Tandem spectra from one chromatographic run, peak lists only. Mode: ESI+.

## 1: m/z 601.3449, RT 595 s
* 98.9851 -> 75;
* 155.0124 -> 154;
* 173.0217 -> 66;
* 243.0266 -> 63;
* 267.2707 -> 106;
* 301.1396 -> 83;
* 341.3094 -> 999;
* 342.3133 -> 390;
* 408.3802 -> 54;
* 469.2415 -> 58

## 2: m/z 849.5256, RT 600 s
* 113.0001 -> 102;
* 120.0794 -> 114;
* 129.0993 -> 95;
* 159.0903 -> 100;
* 169.0241 -> 617;
* 187.0348 -> 143;
* 313.2727 -> 999;
* 314.2776 -> 189;
* 407.2524 -> 237;
* 408.2613 -> 101

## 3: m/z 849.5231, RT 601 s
* 112.9993 -> 89;
* 120.0813 -> 89;
* 169.0256 -> 999;
* 187.0332 -> 118;
* 313.2724 -> 918;
* 314.2739 -> 294;
* 315.2780 -> 80;
* 407.2547 -> 344;
* 408.2509 -> 107;
* 598.3041 -> 62

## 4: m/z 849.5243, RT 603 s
* 112.9970 -> 80;
* 129.1000 -> 83;
* 169.0254 -> 815;
* 170.0290 -> 92;
* 187.0367 -> 146;
* 213.0838 -> 71;
* 313.2712 -> 999;
* 314.2748 -> 153;
* 407.2539 -> 235;
* 408.2546 -> 80

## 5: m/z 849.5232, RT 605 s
* 112.9980 -> 189;
* 120.0770 -> 125;
* 129.1023 -> 95;
* 169.0253 -> 999;
* 170.0341 -> 116;
* 313.2714 -> 827;
* 314.2771 -> 316;
* 315.2790 -> 106;
* 407.2541 -> 459;
* 408.2645 -> 99

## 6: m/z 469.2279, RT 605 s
* 112.9984 -> 210;
* 156.9656 -> 315;
* 169.0255 -> 999;
* 187.0346 -> 197;
* 313.2693 -> 512;
* 337.2740 -> 195;
* 338.2737 -> 243;
* 339.2858 -> 193;
* 437.2052 -> 481;
* 469.2262 -> 604

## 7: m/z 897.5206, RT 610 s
* 102.0535 -> 198;
* 120.0817 -> 193;
* 134.9817 -> 269;
* 169.0251 -> 327;
* 187.1053 -> 262;
* 339.2874 -> 378;
* 447.2462 -> 858;
* 448.2545 -> 310;
* 473.2639 -> 999;
* 474.2668 -> 265

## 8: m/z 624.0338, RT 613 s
* 393.9700 -> 46;
* 413.9751 -> 25;
* 415.9694 -> 31;
* 455.9854 -> 42;
* 475.9922 -> 46;
* 477.9873 -> 68;
* 540.0054 -> 143;
* 558.0140 -> 63;
* 622.0286 -> 999;
* 624.0324 -> 25

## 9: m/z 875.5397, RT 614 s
* 129.1033 -> 159;
* 169.0250 -> 999;
* 187.0390 -> 95;
* 313.2722 -> 335;
* 314.2748 -> 205;
* 339.2855 -> 588;
* 341.3043 -> 101;
* 407.2527 -> 166;
* 433.2746 -> 174;
* 447.2444 -> 172

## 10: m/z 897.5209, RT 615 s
* 134.9801 -> 108;
* 136.0744 -> 108;
* 169.0240 -> 332;
* 187.0359 -> 109;
* 313.2735 -> 122;
* 339.2866 -> 495;
* 447.2461 -> 999;
* 448.2496 -> 139;
* 473.2629 -> 835;
* 474.2667 -> 265

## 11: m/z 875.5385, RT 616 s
* 169.0247 -> 999;
* 313.2712 -> 682;
* 314.2750 -> 92;
* 339.2889 -> 713;
* 340.2916 -> 195;
* 407.2554 -> 275;
* 433.2713 -> 167;
* 447.2507 -> 240;
* 448.2480 -> 128;
* 473.2632 -> 94

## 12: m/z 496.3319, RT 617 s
* 112.9982 -> 206;
* 124.9336 -> 217;
* 156.9612 -> 590;
* 169.0221 -> 999;
* 184.0685 -> 383;
* 313.2663 -> 227;
* 322.3416 -> 203;
* 339.2847 -> 512;
* 340.2899 -> 196;
* 340.3476 -> 214

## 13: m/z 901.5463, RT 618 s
* 112.9972 -> 78;
* 169.0227 -> 999;
* 170.0262 -> 101;
* 187.0353 -> 101;
* 339.2834 -> 928;
* 340.2867 -> 231;
* 433.2651 -> 360;
* 447.2409 -> 155;
* 473.2615 -> 189;
* 474.2569 -> 87

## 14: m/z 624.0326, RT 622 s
* 289.9399 -> 24;
* 393.9697 -> 34;
* 415.9711 -> 28;
* 455.9851 -> 30;
* 475.9936 -> 43;
* 477.9889 -> 55;
* 540.0059 -> 133;
* 558.0164 -> 41;
* 622.0291 -> 999;
* 624.0337 -> 32

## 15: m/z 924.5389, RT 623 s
* 134.9809 -> 68;
* 169.0280 -> 38;
* 339.2881 -> 73;
* 340.2948 -> 31;
* 379.2793 -> 31;
* 468.7321 -> 30;
* 471.2493 -> 51;
* 473.2626 -> 999;
* 474.2655 -> 245;
* 475.2731 -> 138

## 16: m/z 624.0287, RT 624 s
* 393.9640 -> 37;
* 413.9712 -> 24;
* 455.9824 -> 24;
* 475.9900 -> 30;
* 477.9844 -> 59;
* 540.0017 -> 121;
* 541.0040 -> 25;
* 558.0108 -> 36;
* 622.0240 -> 999;
* 624.0268 -> 34

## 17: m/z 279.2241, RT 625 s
* 109.0988 -> 193;
* 121.0283 -> 110;
* 123.1125 -> 303;
* 131.0816 -> 196;
* 138.9607 -> 112;
* 149.0205 -> 999;
* 150.0213 -> 177;
* 185.9312 -> 108;
* 195.1306 -> 174;
* 238.1822 -> 193

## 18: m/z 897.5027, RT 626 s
* 112.9947 -> 144;
* 169.0210 -> 916;
* 337.2625 -> 150;
* 339.2799 -> 863;
* 433.2589 -> 301;
* 447.2364 -> 715;
* 448.2388 -> 301;
* 449.2462 -> 147;
* 473.2513 -> 999;
* 474.2604 -> 310

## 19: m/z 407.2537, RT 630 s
* 94.9926 -> 68;
* 95.0887 -> 55;
* 112.9996 -> 656;
* 136.9234 -> 52;
* 155.0140 -> 57;
* 169.0250 -> 999;
* 170.0254 -> 123;
* 185.0175 -> 54;
* 239.2380 -> 57;
* 387.2509 -> 54

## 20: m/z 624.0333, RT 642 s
* 393.9677 -> 47;
* 413.9770 -> 26;
* 455.9862 -> 42;
* 475.9911 -> 48;
* 477.9889 -> 66;
* 540.0051 -> 135;
* 541.0089 -> 25;
* 558.0132 -> 65;
* 622.0290 -> 999;
* 624.0328 -> 37

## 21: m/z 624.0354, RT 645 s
* 393.9688 -> 41;
* 413.9779 -> 23;
* 415.9731 -> 23;
* 455.9850 -> 31;
* 475.9916 -> 37;
* 477.9888 -> 68;
* 540.0049 -> 157;
* 558.0160 -> 58;
* 622.0287 -> 999;
* 624.0342 -> 29

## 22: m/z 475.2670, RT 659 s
* 134.9771 -> 430;
* 169.0214 -> 235;
* 209.0109 -> 339;
* 339.2791 -> 513;
* 340.2813 -> 120;
* 341.2945 -> 919;
* 342.2987 -> 208;
* 343.1818 -> 142;
* 473.2531 -> 429;
* 475.2667 -> 999

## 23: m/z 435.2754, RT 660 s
* 109.0953 -> 41;
* 112.9958 -> 659;
* 123.1128 -> 37;
* 158.9746 -> 49;
* 160.9687 -> 124;
* 169.0209 -> 999;
* 170.0234 -> 75;
* 187.0262 -> 35;
* 275.0284 -> 47;
* 277.0266 -> 28

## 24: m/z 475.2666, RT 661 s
* 134.9774 -> 596;
* 209.0105 -> 232;
* 339.2750 -> 109;
* 340.2807 -> 110;
* 341.2942 -> 926;
* 342.3027 -> 181;
* 363.2821 -> 91;
* 455.2357 -> 110;
* 473.2508 -> 394;
* 475.2669 -> 999

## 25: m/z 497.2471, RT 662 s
* 109.0975 -> 234;
* 112.9969 -> 343;
* 124.9350 -> 236;
* 156.9586 -> 646;
* 169.0203 -> 668;
* 212.9832 -> 335;
* 341.2951 -> 755;
* 465.2179 -> 303;
* 495.2334 -> 232;
* 497.2460 -> 999

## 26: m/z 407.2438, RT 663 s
* 93.0677 -> 84;
* 112.9959 -> 905;
* 150.9466 -> 97;
* 151.0085 -> 93;
* 169.0199 -> 999;
* 254.1350 -> 79;
* 278.0862 -> 91;
* 319.1836 -> 129;
* 337.1944 -> 170;
* 338.2585 -> 93

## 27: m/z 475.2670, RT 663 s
* 134.9772 -> 366;
* 176.9833 -> 72;
* 209.0105 -> 262;
* 339.2794 -> 73;
* 341.2948 -> 904;
* 342.2977 -> 103;
* 381.2880 -> 138;
* 443.2393 -> 75;
* 473.2503 -> 267;
* 475.2675 -> 999

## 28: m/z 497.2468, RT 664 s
* 112.9949 -> 446;
* 156.9613 -> 224;
* 169.0193 -> 643;
* 187.0310 -> 172;
* 339.2765 -> 514;
* 341.2973 -> 999;
* 342.2932 -> 236;
* 463.2075 -> 200;
* 465.2198 -> 404;
* 497.2494 -> 409

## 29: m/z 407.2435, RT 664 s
* 112.9966 -> 869;
* 115.0015 -> 90;
* 140.0148 -> 86;
* 149.1247 -> 92;
* 150.9473 -> 91;
* 169.0204 -> 999;
* 170.0221 -> 103;
* 171.0226 -> 88;
* 282.2255 -> 96;
* 373.2522 -> 85

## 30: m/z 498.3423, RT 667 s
* 112.9964 -> 373;
* 156.9594 -> 228;
* 169.0206 -> 667;
* 170.0294 -> 136;
* 187.0305 -> 88;
* 339.2759 -> 121;
* 341.2943 -> 999;
* 342.2978 -> 316;
* 465.2274 -> 250;
* 466.2303 -> 77

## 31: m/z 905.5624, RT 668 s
* 112.9954 -> 87;
* 169.0205 -> 830;
* 187.0299 -> 109;
* 339.2792 -> 110;
* 341.2953 -> 999;
* 342.2983 -> 297;
* 343.3018 -> 73;
* 435.2724 -> 409;
* 436.2760 -> 113;
* 475.2653 -> 70

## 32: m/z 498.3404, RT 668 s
* 112.9949 -> 373;
* 137.1271 -> 294;
* 156.9577 -> 304;
* 169.0210 -> 950;
* 187.0331 -> 191;
* 212.9836 -> 117;
* 341.2951 -> 999;
* 342.2950 -> 235;
* 465.2228 -> 241;
* 496.2328 -> 110

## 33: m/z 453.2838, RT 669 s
* 109.0976 -> 36;
* 112.9961 -> 547;
* 169.0208 -> 905;
* 170.0242 -> 50;
* 187.0309 -> 83;
* 285.2707 -> 46;
* 339.2804 -> 115;
* 340.2843 -> 37;
* 341.2951 -> 999;
* 342.2984 -> 209

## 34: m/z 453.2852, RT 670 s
* 95.0821 -> 53;
* 109.0977 -> 50;
* 112.9962 -> 610;
* 169.0205 -> 968;
* 170.0237 -> 63;
* 187.0304 -> 115;
* 339.2779 -> 118;
* 341.2953 -> 999;
* 342.2982 -> 201;
* 343.3008 -> 48

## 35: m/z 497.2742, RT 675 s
* 113.0023 -> 92;
* 124.9396 -> 120;
* 156.9666 -> 528;
* 169.0291 -> 362;
* 212.9947 -> 128;
* 341.3128 -> 453;
* 465.2451 -> 600;
* 466.2508 -> 220;
* 495.2556 -> 146;
* 497.2738 -> 999

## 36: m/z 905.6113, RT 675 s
* 113.0024 -> 57;
* 169.0294 -> 978;
* 170.0331 -> 77;
* 187.0401 -> 77;
* 339.2979 -> 62;
* 341.3130 -> 999;
* 342.3154 -> 166;
* 343.3183 -> 43;
* 435.2972 -> 307;
* 436.3000 -> 83

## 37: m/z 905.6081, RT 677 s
* 113.0017 -> 67;
* 169.0286 -> 960;
* 170.0340 -> 48;
* 187.0396 -> 85;
* 267.2710 -> 49;
* 339.2949 -> 79;
* 341.3115 -> 999;
* 342.3147 -> 239;
* 435.2957 -> 350;
* 436.2981 -> 90

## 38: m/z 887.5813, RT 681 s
* 112.9990 -> 188;
* 136.0737 -> 95;
* 169.0264 -> 999;
* 170.0303 -> 115;
* 187.0351 -> 81;
* 341.3076 -> 286;
* 342.3115 -> 108;
* 435.2884 -> 211;
* 475.2840 -> 155;
* 476.2812 -> 64

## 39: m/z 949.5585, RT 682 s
* 213.0924 -> 68;
* 341.3041 -> 202;
* 343.3118 -> 69;
* 435.2889 -> 152;
* 475.2832 -> 107;
* 495.2524 -> 223;
* 497.2643 -> 999;
* 498.2699 -> 297;
* 499.2777 -> 91;
* 501.2973 -> 85

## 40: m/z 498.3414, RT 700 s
* 112.9964 -> 355;
* 156.9592 -> 273;
* 169.0201 -> 999;
* 184.0677 -> 218;
* 187.0312 -> 271;
* 267.2652 -> 164;
* 339.2801 -> 291;
* 341.2935 -> 770;
* 465.2227 -> 617;
* 466.2285 -> 253

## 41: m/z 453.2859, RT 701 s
* 95.0820 -> 69;
* 112.9961 -> 657;
* 169.0206 -> 843;
* 170.0265 -> 40;
* 187.0316 -> 107;
* 285.2702 -> 69;
* 339.2800 -> 141;
* 340.2819 -> 37;
* 341.2952 -> 999;
* 342.2978 -> 207

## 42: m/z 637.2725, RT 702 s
* 239.0328 -> 144;
* 337.0062 -> 347;
* 355.0142 -> 105;
* 393.0641 -> 489;
* 469.0970 -> 194;
* 525.1513 -> 322;
* 526.1556 -> 122;
* 581.2136 -> 999;
* 582.2195 -> 322;
* 637.2728 -> 325

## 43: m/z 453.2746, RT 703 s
* 109.0947 -> 56;
* 112.9935 -> 723;
* 169.0167 -> 863;
* 170.0194 -> 59;
* 187.0253 -> 86;
* 267.2522 -> 82;
* 339.2717 -> 94;
* 340.2752 -> 44;
* 341.2868 -> 999;
* 342.2897 -> 233

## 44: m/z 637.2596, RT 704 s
* 147.1059 -> 115;
* 336.9998 -> 386;
* 338.0005 -> 103;
* 393.0578 -> 310;
* 469.0837 -> 115;
* 525.1411 -> 409;
* 526.1448 -> 118;
* 581.2014 -> 999;
* 582.2018 -> 296;
* 637.2589 -> 340

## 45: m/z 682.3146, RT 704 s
* 393.0561 -> 286;
* 525.1442 -> 143;
* 526.1424 -> 206;
* 581.1991 -> 999;
* 582.2047 -> 444;
* 637.2569 -> 903;
* 637.3358 -> 129;
* 638.2636 -> 632;
* 639.2667 -> 184;
* 682.3243 -> 164

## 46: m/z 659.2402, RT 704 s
* 121.0554 -> 60;
* 123.0714 -> 44;
* 184.8722 -> 48;
* 327.2069 -> 57;
* 419.2254 -> 56;
* 469.1977 -> 49;
* 527.1626 -> 52;
* 582.1928 -> 47;
* 639.2700 -> 81;
* 659.2375 -> 999

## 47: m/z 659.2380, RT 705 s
* 121.0596 -> 51;
* 169.0164 -> 77;
* 204.0650 -> 85;
* 208.0741 -> 52;
* 284.9875 -> 61;
* 325.1602 -> 56;
* 355.2503 -> 54;
* 361.1379 -> 51;
* 639.2368 -> 81;
* 659.2386 -> 999

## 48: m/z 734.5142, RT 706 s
* 101.0640 -> 32;
* 110.0622 -> 36;
* 124.9890 -> 49;
* 129.0951 -> 42;
* 136.0561 -> 41;
* 184.0589 -> 999;
* 185.0625 -> 98;
* 248.8969 -> 32;
* 366.9406 -> 34;
* 616.8308 -> 33

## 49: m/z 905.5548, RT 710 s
* 169.0197 -> 735;
* 267.2643 -> 84;
* 339.2792 -> 112;
* 340.2827 -> 103;
* 341.2923 -> 999;
* 342.2938 -> 253;
* 373.1925 -> 78;
* 435.2718 -> 173;
* 516.2053 -> 76;
* 565.0942 -> 76

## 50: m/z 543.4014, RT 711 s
* 105.0655 -> 138;
* 126.1116 -> 160;
* 136.0625 -> 124;
* 203.0627 -> 222;
* 241.0451 -> 132;
* 276.9260 -> 126;
* 299.1406 -> 152;
* 378.2052 -> 116;
* 497.3443 -> 138;
* 543.4081 -> 999

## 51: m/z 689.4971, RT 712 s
* 116.0698 -> 100;
* 156.9639 -> 100;
* 341.2929 -> 109;
* 378.1531 -> 124;
* 380.0225 -> 108;
* 405.1917 -> 106;
* 474.3756 -> 104;
* 609.1226 -> 100;
* 687.4510 -> 109;
* 689.4987 -> 999

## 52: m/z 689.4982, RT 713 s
* 73.0547 -> 114;
* 120.0745 -> 126;
* 176.9775 -> 117;
* 184.0709 -> 143;
* 184.8852 -> 119;
* 294.8571 -> 121;
* 373.8329 -> 119;
* 432.0154 -> 126;
* 515.0868 -> 117;
* 689.5005 -> 999

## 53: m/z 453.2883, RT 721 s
* 109.0983 -> 42;
* 112.9968 -> 491;
* 169.0218 -> 999;
* 170.0259 -> 50;
* 187.0309 -> 100;
* 267.2613 -> 42;
* 339.2829 -> 89;
* 340.2825 -> 45;
* 341.2972 -> 747;
* 342.3012 -> 272

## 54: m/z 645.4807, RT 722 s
* 101.0593 -> 97;
* 169.9962 -> 97;
* 170.0999 -> 106;
* 239.9572 -> 100;
* 252.0724 -> 122;
* 252.9442 -> 106;
* 301.1388 -> 134;
* 399.1122 -> 127;
* 475.2724 -> 113;
* 645.4781 -> 999

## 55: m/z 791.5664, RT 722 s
* 129.1067 -> 164;
* 184.0686 -> 594;
* 201.1261 -> 169;
* 324.9902 -> 243;
* 446.7685 -> 174;
* 603.5101 -> 179;
* 605.5363 -> 717;
* 606.5458 -> 474;
* 607.5617 -> 195;
* 791.5681 -> 999

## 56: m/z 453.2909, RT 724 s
* 95.0839 -> 55;
* 112.9969 -> 674;
* 114.0015 -> 52;
* 169.0223 -> 999;
* 170.0260 -> 75;
* 187.0331 -> 61;
* 339.2821 -> 159;
* 340.2874 -> 72;
* 341.2985 -> 818;
* 342.3023 -> 222

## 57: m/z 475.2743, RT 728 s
* 134.9788 -> 262;
* 169.0217 -> 92;
* 209.0167 -> 135;
* 251.0447 -> 128;
* 307.1034 -> 78;
* 341.2992 -> 494;
* 342.3009 -> 87;
* 363.1659 -> 84;
* 473.2569 -> 179;
* 475.2727 -> 999

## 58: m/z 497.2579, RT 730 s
* 156.9629 -> 264;
* 169.0248 -> 403;
* 187.0377 -> 176;
* 212.9856 -> 167;
* 341.2970 -> 497;
* 463.2195 -> 151;
* 465.2308 -> 306;
* 466.2211 -> 180;
* 495.2415 -> 148;
* 497.2542 -> 999

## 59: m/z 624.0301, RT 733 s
* 331.9506 -> 28;
* 393.9679 -> 44;
* 413.9714 -> 41;
* 455.9843 -> 30;
* 475.9897 -> 34;
* 477.9845 -> 75;
* 540.0032 -> 131;
* 541.0059 -> 22;
* 558.0105 -> 47;
* 622.0254 -> 999

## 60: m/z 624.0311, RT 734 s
* 331.9517 -> 30;
* 393.9677 -> 49;
* 413.9737 -> 32;
* 415.9688 -> 28;
* 455.9867 -> 35;
* 475.9938 -> 35;
* 477.9862 -> 68;
* 540.0024 -> 160;
* 558.0137 -> 38;
* 622.0258 -> 999

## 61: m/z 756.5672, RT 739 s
* 146.9823 -> 55;
* 184.0753 -> 999;
* 184.8886 -> 83;
* 185.0968 -> 46;
* 332.3006 -> 46;
* 344.2447 -> 47;
* 363.2865 -> 46;
* 495.2474 -> 63;
* 671.3719 -> 43;
* 756.5745 -> 307

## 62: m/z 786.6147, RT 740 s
* 124.9996 -> 139;
* 148.9880 -> 114;
* 184.0750 -> 999;
* 184.1105 -> 95;
* 185.0779 -> 157;
* 310.1805 -> 142;
* 593.0371 -> 92;
* 603.5434 -> 120;
* 605.5599 -> 164;
* 786.6100 -> 159

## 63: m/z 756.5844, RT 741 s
* 100.0840 -> 45;
* 125.0032 -> 112;
* 184.0793 -> 999;
* 184.9843 -> 50;
* 269.8782 -> 52;
* 294.2169 -> 48;
* 321.1577 -> 46;
* 497.2722 -> 62;
* 512.3296 -> 48;
* 756.5876 -> 337

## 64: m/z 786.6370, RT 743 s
* 120.0937 -> 68;
* 146.9883 -> 50;
* 184.0809 -> 999;
* 185.0828 -> 128;
* 339.2122 -> 65;
* 448.3103 -> 50;
* 603.5623 -> 77;
* 605.5721 -> 189;
* 606.5830 -> 60;
* 631.1550 -> 51

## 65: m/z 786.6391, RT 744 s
* 125.0082 -> 63;
* 184.0807 -> 999;
* 185.0855 -> 144;
* 339.2860 -> 52;
* 341.3151 -> 68;
* 600.5310 -> 63;
* 603.5547 -> 125;
* 604.5676 -> 55;
* 605.5736 -> 188;
* 786.6354 -> 88

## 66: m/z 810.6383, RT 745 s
* 125.0045 -> 119;
* 184.0799 -> 999;
* 185.0820 -> 170;
* 401.2149 -> 132;
* 467.7673 -> 119;
* 476.2928 -> 119;
* 498.2985 -> 110;
* 526.1042 -> 111;
* 807.7249 -> 155;
* 810.6419 -> 134

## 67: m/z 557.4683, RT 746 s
* 111.0728 -> 136;
* 124.9526 -> 138;
* 185.1136 -> 136;
* 197.0743 -> 145;
* 212.9394 -> 164;
* 293.2701 -> 136;
* 327.1711 -> 134;
* 446.6852 -> 149;
* 497.3028 -> 193;
* 557.4668 -> 999

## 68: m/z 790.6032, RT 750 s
* 123.1248 -> 105;
* 184.0827 -> 893;
* 185.0863 -> 126;
* 265.2693 -> 118;
* 352.3009 -> 150;
* 603.5668 -> 121;
* 605.5840 -> 999;
* 606.5889 -> 483;
* 607.5938 -> 147;
* 608.6115 -> 106

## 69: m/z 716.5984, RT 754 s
* 125.0058 -> 145;
* 184.0801 -> 255;
* 184.8926 -> 117;
* 252.2793 -> 192;
* 264.2786 -> 999;
* 265.2839 -> 313;
* 282.2876 -> 435;
* 518.5096 -> 307;
* 519.5169 -> 213;
* 536.5250 -> 196

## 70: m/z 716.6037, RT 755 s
* 184.0820 -> 104;
* 252.2807 -> 260;
* 264.2790 -> 999;
* 265.2867 -> 242;
* 282.2951 -> 105;
* 518.5151 -> 287;
* 519.5234 -> 218;
* 536.5310 -> 255;
* 537.5344 -> 176;
* 538.5427 -> 107

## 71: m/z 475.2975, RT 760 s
* 113.0026 -> 225;
* 134.9839 -> 389;
* 251.0565 -> 464;
* 307.1194 -> 542;
* 308.1240 -> 160;
* 341.3130 -> 515;
* 363.1849 -> 364;
* 364.1900 -> 160;
* 473.2906 -> 274;
* 475.2950 -> 999

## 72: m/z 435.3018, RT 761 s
* 83.0001 -> 46;
* 113.0025 -> 854;
* 149.0293 -> 46;
* 151.0222 -> 59;
* 169.0305 -> 999;
* 170.0358 -> 108;
* 187.0283 -> 53;
* 201.0261 -> 43;
* 213.0468 -> 44;
* 266.2911 -> 55

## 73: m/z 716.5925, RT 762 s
* 252.2767 -> 285;
* 264.2769 -> 999;
* 265.2806 -> 192;
* 282.2879 -> 129;
* 506.5100 -> 101;
* 518.5098 -> 283;
* 519.5134 -> 159;
* 520.5206 -> 68;
* 536.5241 -> 187;
* 537.5206 -> 95

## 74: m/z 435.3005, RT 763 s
* 113.0028 -> 709;
* 113.9662 -> 51;
* 114.0075 -> 54;
* 119.9139 -> 59;
* 169.0309 -> 999;
* 184.8927 -> 56;
* 214.2522 -> 48;
* 229.1682 -> 50;
* 244.8536 -> 48;
* 393.3121 -> 53

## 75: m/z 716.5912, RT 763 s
* 252.2750 -> 298;
* 264.2767 -> 999;
* 265.2783 -> 269;
* 272.2660 -> 110;
* 282.2861 -> 124;
* 506.5075 -> 108;
* 518.5080 -> 333;
* 519.5145 -> 121;
* 536.5231 -> 220;
* 698.5784 -> 99

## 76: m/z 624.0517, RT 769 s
* 269.9420 -> 22;
* 331.9624 -> 22;
* 393.9800 -> 31;
* 456.0004 -> 46;
* 476.0062 -> 34;
* 478.0058 -> 68;
* 540.0212 -> 162;
* 558.0325 -> 50;
* 622.0474 -> 999;
* 624.0519 -> 34

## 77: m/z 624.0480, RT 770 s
* 393.9786 -> 48;
* 413.9856 -> 22;
* 415.9834 -> 22;
* 455.9961 -> 38;
* 476.0031 -> 34;
* 478.0010 -> 51;
* 540.0194 -> 125;
* 558.0298 -> 51;
* 622.0452 -> 999

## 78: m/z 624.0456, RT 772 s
* 393.9814 -> 43;
* 455.9975 -> 26;
* 457.9967 -> 22;
* 476.0032 -> 39;
* 478.0001 -> 68;
* 540.0163 -> 192;
* 541.0179 -> 23;
* 558.0307 -> 66;
* 622.0430 -> 999;
* 624.0493 -> 33

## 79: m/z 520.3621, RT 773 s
* 184.0763 -> 159;
* 307.1117 -> 178;
* 351.2551 -> 146;
* 361.1954 -> 999;
* 362.1978 -> 156;
* 363.1770 -> 284;
* 364.1747 -> 144;
* 417.2607 -> 331;
* 419.2390 -> 146;
* 473.3206 -> 150

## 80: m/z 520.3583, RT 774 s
* 249.0699 -> 169;
* 251.0477 -> 176;
* 305.1306 -> 426;
* 306.1395 -> 129;
* 307.1118 -> 392;
* 361.1956 -> 999;
* 362.2000 -> 165;
* 363.1740 -> 244;
* 417.2603 -> 219;
* 419.2463 -> 140

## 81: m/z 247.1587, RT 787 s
* 116.9605 -> 72;
* 124.0833 -> 999;
* 148.0816 -> 245;
* 150.0634 -> 115;
* 165.1073 -> 139;
* 166.1143 -> 74;
* 166.9378 -> 75;
* 177.0517 -> 80;
* 203.0936 -> 85;
* 245.1785 -> 98

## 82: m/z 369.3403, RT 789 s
* 95.0847 -> 203;
* 109.0981 -> 243;
* 119.0824 -> 209;
* 135.1114 -> 219;
* 147.1113 -> 999;
* 161.1269 -> 576;
* 175.1441 -> 237;
* 184.8849 -> 215;
* 203.1673 -> 245;
* 369.3388 -> 201

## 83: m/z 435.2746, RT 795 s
* 112.9961 -> 725;
* 148.9722 -> 66;
* 149.0209 -> 75;
* 167.0278 -> 69;
* 169.0193 -> 999;
* 184.8812 -> 155;
* 187.0170 -> 81;
* 187.0360 -> 78;
* 301.1955 -> 84;
* 313.1729 -> 74

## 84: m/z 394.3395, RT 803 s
* 133.0880 -> 8;
* 134.0934 -> 155;
* 135.0959 -> 16;
* 148.1230 -> 6;
* 158.9729 -> 6;
* 282.2140 -> 9;
* 322.2463 -> 24;
* 323.2528 -> 36;
* 324.2582 -> 13;
* 394.3394 -> 999

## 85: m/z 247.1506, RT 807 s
* 86.0695 -> 88;
* 107.0510 -> 81;
* 124.0773 -> 999;
* 136.0491 -> 105;
* 146.0935 -> 84;
* 148.0766 -> 300;
* 149.0755 -> 76;
* 149.0976 -> 68;
* 166.1542 -> 94;
* 190.1080 -> 84

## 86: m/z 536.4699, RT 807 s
* 116.0550 -> 73;
* 250.2362 -> 169;
* 251.2304 -> 67;
* 252.2531 -> 88;
* 262.2360 -> 999;
* 263.2383 -> 342;
* 264.2517 -> 253;
* 280.2454 -> 291;
* 281.2502 -> 95;
* 500.4597 -> 71

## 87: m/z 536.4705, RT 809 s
* 135.1039 -> 68;
* 147.1019 -> 99;
* 250.2331 -> 112;
* 252.2529 -> 82;
* 256.2470 -> 149;
* 262.2368 -> 999;
* 263.0764 -> 75;
* 263.2381 -> 202;
* 264.2500 -> 341;
* 280.2431 -> 166

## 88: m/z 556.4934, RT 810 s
* 95.0780 -> 298;
* 109.0937 -> 362;
* 252.2500 -> 479;
* 264.2507 -> 999;
* 265.2527 -> 574;
* 266.2552 -> 183;
* 282.2596 -> 640;
* 283.2656 -> 288;
* 300.2697 -> 639;
* 538.4876 -> 224

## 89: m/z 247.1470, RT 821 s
* 108.0530 -> 103;
* 124.0771 -> 999;
* 125.0727 -> 100;
* 148.0762 -> 141;
* 149.0750 -> 119;
* 162.0302 -> 102;
* 165.1036 -> 129;
* 184.1001 -> 110;
* 189.0981 -> 154;
* 230.1411 -> 100

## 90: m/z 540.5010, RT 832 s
* 252.2535 -> 90;
* 253.2562 -> 53;
* 256.2469 -> 73;
* 264.2518 -> 999;
* 265.2556 -> 212;
* 266.2627 -> 40;
* 282.2608 -> 136;
* 283.2651 -> 41;
* 284.2762 -> 85;
* 522.4927 -> 93

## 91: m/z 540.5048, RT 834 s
* 252.2523 -> 136;
* 256.2480 -> 90;
* 264.2530 -> 999;
* 265.2567 -> 257;
* 266.2643 -> 74;
* 282.2616 -> 175;
* 283.2658 -> 58;
* 284.2762 -> 83;
* 522.4943 -> 107;
* 523.4948 -> 76

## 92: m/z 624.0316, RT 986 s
* 393.9701 -> 34;
* 413.9736 -> 30;
* 415.9706 -> 29;
* 455.9873 -> 35;
* 475.9917 -> 34;
* 477.9865 -> 75;
* 540.0049 -> 162;
* 541.0042 -> 25;
* 558.0175 -> 52;
* 622.0289 -> 999

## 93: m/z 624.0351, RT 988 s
* 393.9679 -> 48;
* 413.9748 -> 33;
* 415.9737 -> 25;
* 455.9875 -> 31;
* 475.9919 -> 33;
* 477.9879 -> 61;
* 540.0037 -> 136;
* 541.0028 -> 26;
* 558.0151 -> 49;
* 622.0290 -> 999

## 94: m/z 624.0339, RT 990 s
* 393.9694 -> 46;
* 413.9775 -> 26;
* 415.9700 -> 31;
* 455.9853 -> 26;
* 475.9930 -> 32;
* 477.9878 -> 66;
* 540.0051 -> 146;
* 558.0148 -> 47;
* 622.0287 -> 999;
* 624.0331 -> 31

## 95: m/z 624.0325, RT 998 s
* 393.9684 -> 32;
* 415.9699 -> 20;
* 455.9860 -> 27;
* 475.9933 -> 33;
* 477.9881 -> 50;
* 540.0050 -> 130;
* 558.0132 -> 42;
* 622.0289 -> 999;
* 624.0326 -> 23

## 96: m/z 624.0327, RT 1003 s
* 331.9531 -> 22;
* 393.9685 -> 40;
* 413.9759 -> 25;
* 455.9866 -> 26;
* 475.9921 -> 32;
* 477.9872 -> 54;
* 540.0035 -> 131;
* 558.0160 -> 42;
* 622.0288 -> 999;
* 624.0303 -> 31

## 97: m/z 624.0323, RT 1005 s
* 393.9692 -> 36;
* 455.9846 -> 26;
* 475.9928 -> 34;
* 477.9875 -> 54;
* 540.0042 -> 122;
* 558.0140 -> 41;
* 622.0283 -> 999;
* 624.0309 -> 23

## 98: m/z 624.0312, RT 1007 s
* 331.9526 -> 21;
* 393.9682 -> 32;
* 413.9753 -> 27;
* 455.9844 -> 26;
* 475.9928 -> 28;
* 477.9872 -> 50;
* 540.0038 -> 136;
* 558.0144 -> 39;
* 622.0287 -> 999;
* 624.0311 -> 28

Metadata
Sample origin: Homo sapiens
Instrument: maXis
This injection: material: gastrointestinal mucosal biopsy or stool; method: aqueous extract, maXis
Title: Human dataset
